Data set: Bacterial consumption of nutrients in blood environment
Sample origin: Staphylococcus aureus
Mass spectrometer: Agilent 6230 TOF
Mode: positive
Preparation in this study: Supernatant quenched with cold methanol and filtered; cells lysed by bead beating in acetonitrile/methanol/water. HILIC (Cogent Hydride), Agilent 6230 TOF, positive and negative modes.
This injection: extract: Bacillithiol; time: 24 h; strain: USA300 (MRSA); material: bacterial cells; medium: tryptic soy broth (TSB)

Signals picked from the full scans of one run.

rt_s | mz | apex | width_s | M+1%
112 | 1085.470 | 9.0e3 | 185 | -
112 | 386.159 | 8.5e3 | 9 | -
112 | 997.419 | 8.2e3 | 274 | -
112 | 344.138 | 7.8e3 | 6 | -
112 | 348.139 | 7.1e3 | 4 | -
113 | 311.129 | 4.9e4 | 6 | -
113 | 328.143 | 3.3e4 | 8 | -
113 | 247.135 | 2.9e4 | 8 | -
113 | 964.468 | 1.2e4 | 188 | -
113 | 596.373 | 1.1e4 | 10 | -
113 | 665.433 | 1.1e4 | 86 | -
113 | 302.125 | 9.2e3 | 16 | -
113 | 328.062 | 9.0e3 | 5 | -
113 | 986.554 | 8.8e3 | 5 | -
113 | 679.444 | 8.8e3 | 99 | -
113 | 703.459 | 8.7e3 | 27 | -
113 | 437.227 | 8.4e3 | 8 | -
113 | 156.103 | 8.0e3 | 7 | -
113 | 238.091 | 7.4e3 | 4 | -
113 | 230.129 | 6.8e3 | 14 | -
113 | 501.181 | 6.5e3 | 6 | -
114 | 160.099 | 4.9e4 | 6 | -
114 | 712.514 | 1.8e4 | 45 | 45
114 | 271.118 | 1.2e4 | 5 | -
114 | 537.381 | 1.0e4 | 16 | -
114 | 412.170 | 8.0e3 | 12 | -
115 | 143.083 | 4.8e4 | 7 | -
115 | 201.126 | 3.1e4 | 6 | -
115 | 225.108 | 2.0e4 | 6 | -
115 | 310.143 | 1.4e4 | 5 | -
115 | 155.012 | 1.1e4 | 7 | -
115 | 286.100 | 1.0e4 | 7 | -
115 | 399.137 | 1.0e4 | 10 | -
115 | 695.487 | 9.7e3 | 42 | -
115 | 302.174 | 6.9e3 | 5 | -
115 | 1172.516 | 6.0e3 | 48 | -
116 | 252.103 | 2.7e4 | 6 | -
116 | 266.100 | 2.5e4 | 9 | -
116 | 215.109 | 2.2e4 | 7 | -
116 | 363.091 | 1.7e4 | 7 | -
116 | 201.091 | 1.5e4 | 8 | -
116 | 253.122 | 1.4e4 | 10 | -
116 | 232.128 | 1.3e4 | 5 | -
116 | 341.113 | 1.3e4 | 4 | -
116 | 509.462 | 9.9e3 | 33 | -
116 | 213.064 | 9.8e3 | 6 | -
116 | 399.200 | 7.9e3 | 6 | -
116 | 412.176 | 7.9e3 | 9 | -
116 | 259.189 | 7.7e3 | 6 | -
116 | 681.480 | 7.5e3 | 49 | -
116 | 305.247 | 6.8e3 | 5 | -
117 | 231.127 | 3.7e4 | 8 | -
117 | 107.104 | 2.7e4 | 7 | -
117 | 266.159 | 1.6e4 | 38 | -
117 | 289.167 | 1.5e4 | 10 | -
117 | 159.157 | 1.4e4 | 30 | -
117 | 571.230 | 1.4e4 | 13 | -
117 | 262.137 | 1.2e4 | 6 | -
117 | 267.130 | 1.0e4 | 8 | -
117 | 149.120 | 1.0e4 | 5 | -
117 | 390.112 | 7.5e3 | 6 | -
117 | 467.225 | 6.3e3 | 5 | -
118 | 133.121 | 3.4e4 | 10 | -
118 | 629.298 | 3.0e4 | 217 | -
118 | 377.242 | 2.7e4 | 5 | -
118 | 265.158 | 2.4e4 | 6 | -
118 | 220.089 | 2.4e4 | 7 | -
118 | 163.130 | 2.2e4 | 7 | -
118 | 368.128 | 2.0e4 | 9 | 35
118 | 538.532 | 1.1e4 | 10 | -
118 | 424.370 | 7.1e3 | 162 | -
118 | 531.214 | 6.3e3 | 8 | -
118 | 219.063 | 5.9e3 | 9 | -
119 | 487.163 | 3.0e4 | 8 | 26
119 | 517.252 | 2.3e4 | 68 | -
119 | 165.145 | 1.4e4 | 14 | -
119 | 293.185 | 8.9e3 | 32 | -
119 | 739.452 | 6.5e3 | 37 | -
120 | 320.106 | 2.2e4 | 7 | -
120 | 361.136 | 1.1e4 | 6 | -
120 | 181.110 | 9.9e3 | 34 | -
120 | 477.211 | 6.8e3 | 7 | -
120 | 307.168 | 6.1e3 | 7 | -
120 | 488.371 | 6.0e3 | 10 | -
120 | 525.483 | 5.9e3 | 9 | -
121 | 151.100 | 3.0e4 | 8 | -
121 | 168.126 | 2.4e4 | 7 | -
121 | 165.070 | 1.6e4 | 7 | -
121 | 542.253 | 1.4e4 | 11 | -
121 | 174.148 | 9.5e3 | 15 | -
121 | 182.086 | 8.9e3 | 5 | -
121 | 171.114 | 8.3e3 | 4 | -
122 | 250.120 | 1.9e4 | 6 | -
122 | 90.057 | 1.6e4 | 8 | -
122 | 527.196 | 1.1e4 | 6 | -
122 | 214.074 | 9.2e3 | 5 | -
123 | 265.098 | 4.0e4 | 9 | -
123 | 455.220 | 3.1e4 | 9 | 31
123 | 113.070 | 1.8e4 | 8 | -
123 | 192.092 | 1.4e4 | 8 | -
